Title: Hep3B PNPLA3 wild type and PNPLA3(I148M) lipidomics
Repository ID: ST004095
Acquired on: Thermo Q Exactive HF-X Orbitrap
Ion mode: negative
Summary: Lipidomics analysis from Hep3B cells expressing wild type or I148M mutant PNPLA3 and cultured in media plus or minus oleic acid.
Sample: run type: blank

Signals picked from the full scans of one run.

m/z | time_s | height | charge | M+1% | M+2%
249.150 | 1367 | 2.5e4 | - | - | -
213.056 | 1367 | 2.2e4 | - | - | -
815.860 | 1368 | 3.4e4 | - | - | -
506.982 | 1368 | 3.0e4 | - | - | -
231.925 | 1368 | 2.9e4 | - | - | -
522.915 | 1368 | 2.6e4 | - | - | -
748.763 | 1368 | 2.5e4 | - | - | -
317.232 | 1368 | 2.4e4 | - | - | -
451.416 | 1368 | 2.3e4 | - | - | -
285.207 | 1368 | 2.2e4 | - | - | -
302.830 | 1368 | 3.4e4 | - | - | -
296.893 | 1368 | 3.3e4 | - | - | -
790.810 | 1368 | 3.2e4 | - | - | -
701.616 | 1368 | 3.1e4 | - | - | -
787.829 | 1368 | 3.1e4 | - | - | -
271.228 | 1368 | 2.6e4 | - | - | -
686.510 | 1368 | 2.4e4 | - | - | -
427.380 | 1368 | 2.4e4 | - | - | -
288.865 | 1369 | 2.6e4 | - | - | -
810.909 | 1370 | 2.1e4 | - | - | -
770.962 | 1371 | 3.7e4 | - | - | -
242.995 | 1371 | 3.7e4 | - | - | -
525.490 | 1371 | 3.6e4 | - | - | -
215.129 | 1371 | 3.3e4 | - | - | -
483.469 | 1371 | 2.1e4 | - | - | -
1080.862 | 1372 | 3.5e4 | - | - | -
225.897 | 1372 | 3.3e4 | - | - | -
313.239 | 1372 | 2.8e4 | - | - | -
513.416 | 1372 | 2.5e4 | - | - | -
585.535 | 1373 | 3.7e4 | - | - | -
458.392 | 1373 | 3.5e4 | - | - | -
326.188 | 1373 | 3.2e4 | - | - | -
537.489 | 1373 | 2.7e4 | - | - | -
228.994 | 1373 | 2.2e4 | - | - | -
275.077 | 1373 | 2.2e4 | - | - | -
825.632 | 1374 | 3.8e4 | - | - | -
627.539 | 1374 | 3.7e4 | - | - | -
317.966 | 1374 | 3.5e4 | - | - | -
535.435 | 1374 | 2.7e4 | - | - | -
294.982 | 1374 | 2.2e4 | - | - | -
206.972 | 1375 | 3.7e4 | - | - | -
507.478 | 1375 | 2.8e4 | - | - | -
659.454 | 1376 | 3.4e4 | - | - | -
503.882 | 1376 | 3.1e4 | - | - | -
693.653 | 1376 | 2.5e4 | - | - | -
493.463 | 1376 | 3.4e4 | - | - | -
546.926 | 1376 | 2.7e4 | - | - | -
511.500 | 1376 | 2.5e4 | - | - | -
474.287 | 1376 | 2.1e4 | - | - | -
566.902 | 1377 | 3.8e4 | - | - | -
541.446 | 1377 | 3.5e4 | - | - | -
901.934 | 1377 | 2.4e4 | - | - | -
265.951 | 1377 | 2.1e4 | - | - | -
782.612 | 1378 | 3.4e4 | - | - | -
226.985 | 1378 | 3.4e4 | - | - | -
687.485 | 1379 | 3.6e4 | - | - | -
831.648 | 1379 | 3.2e4 | - | - | -
460.944 | 1379 | 3.0e4 | - | - | -
213.055 | 1379 | 2.6e4 | - | - | -
369.965 | 1379 | 1.9e4 | - | - | -
664.671 | 1380 | 3.8e4 | - | - | -
638.594 | 1380 | 3.6e4 | - | - | -
439.888 | 1380 | 3.1e4 | - | - | -
810.909 | 1380 | 2.9e4 | - | - | -
290.866 | 1380 | 2.5e4 | - | - | -
385.951 | 1380 | 2.1e4 | - | - | -
271.192 | 1380 | 1.9e4 | - | - | -
762.780 | 1381 | 3.7e4 | - | - | -
330.036 | 1381 | 3.6e4 | - | - | -
483.469 | 1381 | 3.6e4 | - | - | -
593.443 | 1381 | 3.2e4 | - | - | -
683.606 | 1382 | 2.4e4 | - | - | -
1097.973 | 1382 | 2.4e4 | - | - | -
525.490 | 1382 | 2.3e4 | - | - | -
215.005 | 1383 | 3.5e4 | - | - | -
231.925 | 1383 | 3.2e4 | - | - | -
816.863 | 1384 | 3.8e4 | - | - | -
774.644 | 1384 | 3.3e4 | - | - | -
367.961 | 1384 | 3.3e4 | - | - | -
1019.837 | 1384 | 3.0e4 | - | - | -
241.108 | 1384 | 2.7e4 | - | - | -
352.988 | 1384 | 2.1e4 | - | - | -
225.113 | 1384 | 1.8e4 | - | - | -
226.911 | 1384 | 3.6e4 | - | - | -
209.927 | 1384 | 2.5e4 | - | - | -
313.239 | 1385 | 3.8e4 | - | - | -
764.608 | 1385 | 3.6e4 | - | - | -
497.421 | 1385 | 2.6e4 | - | - | -
472.408 | 1386 | 2.9e4 | - | - | -
441.395 | 1386 | 2.8e4 | - | - | -
288.865 | 1386 | 1.9e4 | - | - | -
841.627 | 1387 | 3.8e4 | - | - | -
742.923 | 1387 | 3.7e4 | - | - | -
512.477 | 1387 | 3.1e4 | - | - | -
623.600 | 1387 | 2.7e4 | - | - | -
439.888 | 1388 | 3.7e4 | - | - | -
650.654 | 1388 | 3.5e4 | - | - | -
308.916 | 1388 | 3.4e4 | - | - | -
624.868 | 1388 | 2.6e4 | - | - | -
257.176 | 1388 | 2.5e4 | - | - | -
294.982 | 1388 | 2.2e4 | - | - | -
691.557 | 1389 | 3.8e4 | - | - | -
486.003 | 1389 | 2.9e4 | - | - | -
773.812 | 1389 | 2.5e4 | - | - | -
506.982 | 1389 | 2.4e4 | - | - | -
831.854 | 1390 | 3.8e4 | - | - | -
297.059 | 1391 | 2.8e4 | - | - | -
804.826 | 1391 | 2.6e4 | - | - | -
528.932 | 1391 | 2.3e4 | - | - | -
770.961 | 1391 | 3.2e4 | - | - | -
355.322 | 1391 | 3.2e4 | - | - | -
683.605 | 1391 | 3.2e4 | - | - | -
507.478 | 1391 | 2.9e4 | - | - | -
213.077 | 1391 | 2.7e4 | - | - | -
714.845 | 1392 | 3.8e4 | - | - | -
497.458 | 1392 | 3.7e4 | - | - | -
1013.878 | 1392 | 3.1e4 | - | - | -
226.911 | 1392 | 2.3e4 | - | - | -
535.435 | 1392 | 2.1e4 | - | - | -
479.447 | 1393 | 3.5e4 | - | - | -
613.567 | 1393 | 3.1e4 | - | - | -
317.232 | 1393 | 2.9e4 | - | - | -
280.898 | 1393 | 2.7e4 | - | - | -
212.999 | 1393 | 2.1e4 | - | - | -
230.986 | 1394 | 3.3e4 | - | - | -
317.951 | 1394 | 3.1e4 | - | - | -
245.901 | 1394 | 2.3e4 | - | - | -
1080.863 | 1394 | 2.3e4 | - | - | -
1008.901 | 1395 | 3.6e4 | - | - | -
627.539 | 1395 | 3.6e4 | - | - | -
752.721 | 1395 | 3.3e4 | - | - | -
825.633 | 1395 | 3.2e4 | - | - | -
522.915 | 1395 | 2.6e4 | - | - | -
816.607 | 1396 | 3.4e4 | - | - | -
485.403 | 1396 | 3.2e4 | - | - | -
693.653 | 1396 | 3.1e4 | - | - | -
636.639 | 1396 | 3.1e4 | - | - | -
521.495 | 1396 | 2.8e4 | - | - | -
233.936 | 1396 | 1.9e4 | - | - | -
225.113 | 1396 | 1.9e4 | - | - | -
608.607 | 1397 | 3.4e4 | - | - | -
482.336 | 1397 | 3.3e4 | - | - | -
285.244 | 1397 | 3.0e4 | - | - | -
229.090 | 1397 | 2.9e4 | - | - | -
862.595 | 1397 | 2.8e4 | - | - | -
241.108 | 1397 | 2.5e4 | - | - | -
384.950 | 1397 | 2.4e4 | - | - | -
1018.842 | 1398 | 2.7e4 | - | - | -
724.630 | 1398 | 2.2e4 | - | - | -
460.944 | 1398 | 1.6e4 | - | - | -
239.129 | 1399 | 3.5e4 | - | - | -
595.568 | 1399 | 3.2e4 | - | - | -
859.884 | 1399 | 2.7e4 | - | - | -
514.436 | 1399 | 2.5e4 | - | - | -
718.576 | 1399 | 2.4e4 | - | - | -
810.909 | 1400 | 3.0e4 | - | - | -
453.926 | 1400 | 3.0e4 | - | - | -
730.657 | 1400 | 3.0e4 | - | - | -
528.931 | 1400 | 2.4e4 | - | - | -
1126.005 | 1400 | 2.2e4 | - | - | -
569.494 | 1401 | 3.8e4 | - | - | -
566.902 | 1401 | 3.6e4 | - | - | -
493.463 | 1401 | 3.0e4 | - | - | -
203.060 | 1401 | 3.0e4 | - | - | -
623.600 | 1401 | 2.9e4 | - | - | -
658.478 | 1402 | 3.8e4 | - | - | -
299.259 | 1402 | 3.2e4 | - | - | -
272.020 | 1402 | 2.7e4 | - | - | -
294.982 | 1402 | 2.1e4 | - | - | -
796.591 | 1403 | 2.9e4 | - | - | -
229.108 | 1403 | 2.9e4 | - | - | -
486.003 | 1403 | 2.8e4 | - | - | -
214.909 | 1403 | 2.3e4 | - | - | -
271.228 | 1404 | 3.7e4 | - | - | -
627.539 | 1404 | 3.6e4 | - | - | -
443.373 | 1404 | 3.5e4 | - | - | -
701.617 | 1404 | 3.2e4 | - | - | -
1030.877 | 1404 | 2.8e4 | - | - | -
390.870 | 1405 | 3.5e4 | - | - | -
295.155 | 1405 | 1.9e4 | - | - | -
1142.846 | 1406 | 3.1e4 | - | - | -
326.188 | 1406 | 3.2e4 | - | - | -
280.898 | 1406 | 3.0e4 | - | - | -
257.176 | 1406 | 2.9e4 | - | - | -
291.160 | 1406 | 2.7e4 | - | - | -
581.138 | 1406 | 2.3e4 | - | - | -
226.985 | 1407 | 3.5e4 | - | - | -
525.490 | 1407 | 3.0e4 | - | - | -
719.730 | 1407 | 2.8e4 | - | - | -
522.914 | 1407 | 2.1e4 | - | - | -
774.645 | 1408 | 3.7e4 | - | - | -
243.124 | 1408 | 3.2e4 | - | - | -
362.876 | 1408 | 3.2e4 | - | - | -
231.925 | 1408 | 2.9e4 | - | - | -
823.624 | 1408 | 2.9e4 | - | - | -
1044.858 | 1408 | 2.8e4 | - | - | -
384.950 | 1408 | 2.6e4 | - | - | -
285.243 | 1408 | 2.4e4 | - | - | -
215.092 | 1408 | 2.0e4 | - | - | -
1080.862 | 1409 | 3.2e4 | - | - | -
226.911 | 1409 | 2.3e4 | - | - | -
481.427 | 1409 | 2.0e4 | - | - | -
650.516 | 1410 | 3.8e4 | - | - | -
1018.839 | 1410 | 3.2e4 | - | - | -
248.976 | 1410 | 2.9e4 | - | - | -
737.702 | 1410 | 2.2e4 | - | - | -
302.831 | 1411 | 3.1e4 | - | - | -
862.593 | 1411 | 2.5e4 | - | - | -
241.108 | 1411 | 2.2e4 | - | - | -
1045.862 | 1412 | 3.2e4 | - | - | -
483.469 | 1412 | 2.9e4 | - | - | -
250.981 | 1412 | 2.1e4 | - | - | -
859.885 | 1413 | 3.8e4 | - | - | -
437.400 | 1413 | 3.7e4 | - | - | -
752.721 | 1413 | 3.1e4 | - | - | -
430.927 | 1413 | 2.9e4 | - | - | -
549.525 | 1413 | 2.2e4 | - | - | -
364.880 | 1414 | 3.8e4 | - | - | -
714.845 | 1414 | 3.3e4 | - | - | -
294.982 | 1414 | 3.2e4 | - | - | -
817.838 | 1414 | 2.6e4 | - | - | -
231.985 | 1414 | 2.3e4 | - | - | -
608.608 | 1414 | 3.6e4 | - | - | -
317.951 | 1414 | 3.3e4 | - | - | -
525.452 | 1414 | 3.1e4 | - | - | -
230.986 | 1414 | 2.4e4 | - | - | -
845.870 | 1414 | 2.4e4 | - | - | -
451.416 | 1415 | 2.5e4 | - | - | -
260.036 | 1416 | 3.3e4 | - | - | -
655.573 | 1416 | 2.9e4 | - | - | -
835.812 | 1416 | 2.9e4 | - | - | -
257.176 | 1416 | 2.7e4 | - | - | -
825.633 | 1417 | 3.7e4 | - | - | -
472.407 | 1417 | 3.4e4 | - | - | -
560.443 | 1417 | 3.3e4 | - | - | -
507.479 | 1417 | 3.0e4 | - | - | -
521.494 | 1417 | 3.0e4 | - | - | -
299.259 | 1418 | 2.9e4 | - | - | -
775.792 | 1418 | 2.8e4 | - | - | -
441.395 | 1419 | 3.4e4 | - | - | -
650.655 | 1419 | 3.3e4 | - | - | -
392.956 | 1419 | 2.9e4 | - | - | -
613.565 | 1419 | 2.9e4 | - | - | -
330.036 | 1419 | 2.5e4 | - | - | -
212.999 | 1419 | 2.5e4 | - | - | -
463.326 | 1419 | 2.3e4 | - | - | -
215.129 | 1420 | 3.8e4 | - | - | -
796.590 | 1420 | 2.6e4 | - | - | -
630.446 | 1420 | 2.3e4 | - | - | -
782.612 | 1421 | 3.8e4 | - | - | -
627.540 | 1421 | 3.6e4 | - | - | -
593.444 | 1421 | 3.5e4 | - | - | -
740.847 | 1421 | 3.5e4 | - | - | -
326.188 | 1421 | 3.4e4 | - | - | -
229.108 | 1421 | 3.3e4 | - | - | -
705.575 | 1421 | 2.7e4 | - | - | -
367.961 | 1421 | 2.6e4 | - | - | -
506.982 | 1421 | 2.8e4 | - | - | -
497.421 | 1421 | 2.3e4 | - | - | -
384.950 | 1421 | 2.0e4 | - | - | -
511.436 | 1421 | 2.0e4 | - | - | -
443.373 | 1422 | 3.4e4 | - | - | -
239.129 | 1422 | 3.0e4 | - | - | -
722.589 | 1422 | 2.7e4 | - | - | -
539.531 | 1422 | 2.5e4 | - | - | -
810.910 | 1423 | 2.8e4 | - | - | -
752.720 | 1423 | 2.8e4 | - | - | -
376.904 | 1423 | 2.5e4 | - | - | -
522.915 | 1423 | 2.1e4 | - | - | -
207.088 | 1423 | 2.0e4 | - | - | -
485.403 | 1424 | 2.6e4 | - | - | -
526.474 | 1424 | 2.4e4 | - | - | -
341.306 | 1424 | 2.2e4 | - | - | -
477.333 | 1424 | 2.2e4 | - | - | -
1080.861 | 1425 | 3.3e4 | - | - | -
233.936 | 1426 | 2.6e4 | - | - | -
530.310 | 1426 | 2.4e4 | - | - | -
289.201 | 1426 | 2.0e4 | - | - | -
774.646 | 1427 | 3.5e4 | - | - | -
229.090 | 1427 | 3.4e4 | - | - | -
747.761 | 1428 | 3.5e4 | - | - | -
730.657 | 1428 | 2.6e4 | - | - | -
248.969 | 1428 | 2.4e4 | - | - | -
513.416 | 1428 | 2.4e4 | - | - | -
831.647 | 1429 | 3.7e4 | - | - | -
248.885 | 1429 | 3.1e4 | - | - | -
204.041 | 1429 | 3.6e4 | - | - | -
302.832 | 1429 | 3.6e4 | - | - | -
636.638 | 1429 | 3.2e4 | - | - | -
595.568 | 1429 | 3.0e4 | - | - | -
678.686 | 1429 | 2.8e4 | - | - | -
638.594 | 1430 | 3.7e4 | - | - | -
314.112 | 1430 | 1.7e4 | - | - | -
501.441 | 1431 | 3.6e4 | - | - | -
215.092 | 1431 | 3.0e4 | - | - | -
521.494 | 1432 | 3.3e4 | - | - | -
641.598 | 1432 | 2.7e4 | - | - | -
313.239 | 1432 | 2.4e4 | - | - | -
718.576 | 1432 | 2.2e4 | - | - | -
705.713 | 1433 | 3.8e4 | - | - | -
451.416 | 1433 | 3.1e4 | - | - | -
863.842 | 1433 | 2.7e4 | - | - | -
744.634 | 1433 | 2.5e4 | - | - | -
250.981 | 1433 | 2.4e4 | - | - | -
227.129 | 1433 | 2.2e4 | - | - | -
741.570 | 1434 | 3.6e4 | - | - | -
215.005 | 1434 | 3.4e4 | - | - | -
714.844 | 1434 | 3.2e4 | - | - | -
362.876 | 1434 | 2.9e4 | - | - | -
683.604 | 1434 | 2.7e4 | - | - | -
623.600 | 1434 | 2.2e4 | - | - | -
598.550 | 1435 | 3.5e4 | - | - | -
230.986 | 1435 | 2.3e4 | - | - | -
251.092 | 1435 | 2.1e4 | - | - | -
817.837 | 1436 | 3.3e4 | - | - | -
482.336 | 1436 | 3.0e4 | - | - | -
469.454 | 1436 | 2.7e4 | - | - | -
563.465 | 1436 | 2.4e4 | - | - | -
201.940 | 1437 | 2.4e4 | - | - | -
427.379 | 1437 | 2.3e4 | - | - | -
701.617 | 1437 | 3.4e4 | - | - | -
229.144 | 1437 | 3.2e4 | - | - | -
456.414 | 1438 | 3.3e4 | - | - | -
807.780 | 1438 | 2.7e4 | - | - | -
719.729 | 1438 | 2.7e4 | - | - | -
215.092 | 1438 | 2.5e4 | - | - | -
209.118 | 1438 | 2.2e4 | - | - | -
472.407 | 1440 | 3.4e4 | - | - | -
796.591 | 1440 | 3.3e4 | - | - | -
566.902 | 1440 | 3.0e4 | - | - | -
451.416 | 1440 | 2.3e4 | - | - | -
327.291 | 1440 | 1.9e4 | - | - | -
231.986 | 1441 | 3.1e4 | - | - | -
250.109 | 1441 | 2.9e4 | - | - | -
581.138 | 1441 | 2.5e4 | - | - | -
247.820 | 1441 | 2.3e4 | - | - | -
782.612 | 1442 | 3.5e4 | - | - | -
308.916 | 1442 | 3.3e4 | - | - | -
483.470 | 1442 | 1.9e4 | - | - | -
782.831 | 1443 | 2.8e4 | - | - | -
479.447 | 1444 | 3.2e4 | - | - | -
280.898 | 1444 | 3.1e4 | - | - | -
257.176 | 1444 | 3.0e4 | - | - | -
507.478 | 1444 | 2.7e4 | - | - | -
229.090 | 1444 | 2.7e4 | - | - | -
722.920 | 1444 | 2.4e4 | - | - | -
862.595 | 1444 | 3.7e4 | - | - | -
207.088 | 1444 | 3.3e4 | - | - | -
624.869 | 1444 | 3.0e4 | - | - | -
497.421 | 1444 | 2.7e4 | - | - | -
453.926 | 1444 | 2.4e4 | - | - | -
627.540 | 1445 | 3.4e4 | - | - | -
752.720 | 1445 | 2.8e4 | - | - | -
733.566 | 1446 | 2.5e4 | - | - | -
482.336 | 1446 | 2.5e4 | - | - | -
1080.862 | 1447 | 3.2e4 | - | - | -
525.452 | 1447 | 2.7e4 | - | - | -
225.113 | 1448 | 2.8e4 | - | - | -
313.238 | 1449 | 3.7e4 | - | - | -
245.901 | 1449 | 3.3e4 | - | - | -
376.904 | 1449 | 2.5e4 | - | - | -
630.446 | 1449 | 2.4e4 | - | - | -
326.975 | 1449 | 2.1e4 | - | - | -
823.624 | 1450 | 3.8e4 | - | - | -
537.434 | 1450 | 3.3e4 | - | - | -
249.149 | 1450 | 2.1e4 | - | - | -
201.940 | 1451 | 3.6e4 | - | - | -
535.436 | 1451 | 3.1e4 | - | - | -
575.435 | 1451 | 2.1e4 | - | - | -
239.129 | 1452 | 3.4e4 | - | - | -
212.999 | 1452 | 2.9e4 | - | - | -
719.728 | 1452 | 2.8e4 | - | - | -
368.909 | 1452 | 2.1e4 | - | - | -
567.537 | 1452 | 3.1e4 | - | - | -
512.477 | 1452 | 2.4e4 | - | - | -
364.880 | 1452 | 2.4e4 | - | - | -
566.902 | 1452 | 2.2e4 | - | - | -
565.465 | 1452 | 2.0e4 | - | - | -
1018.840 | 1453 | 3.3e4 | - | - | -
497.458 | 1453 | 3.0e4 | - | - | -
742.923 | 1454 | 3.8e4 | - | - | -
595.568 | 1454 | 3.3e4 | - | - | -
308.916 | 1454 | 3.2e4 | - | - | -
598.550 | 1454 | 2.9e4 | - | - | -
831.647 | 1454 | 2.9e4 | - | - | -
541.446 | 1454 | 2.7e4 | - | - | -
645.550 | 1454 | 2.6e4 | - | - | -
294.982 | 1454 | 2.6e4 | - | - | -
678.686 | 1455 | 2.9e4 | - | - | -
229.090 | 1455 | 2.6e4 | - | - | -
691.555 | 1455 | 2.6e4 | - | - | -
297.059 | 1456 | 3.8e4 | - | - | -
780.751 | 1456 | 2.7e4 | - | - | -
384.921 | 1457 | 3.4e4 | - | - | -
290.866 | 1457 | 2.6e4 | - | - | -
463.326 | 1457 | 2.3e4 | - | - | -
479.447 | 1458 | 2.8e4 | - | - | -
455.438 | 1458 | 2.2e4 | - | - | -
285.207 | 1458 | 2.0e4 | - | - | -
272.020 | 1459 | 2.9e4 | - | - | -
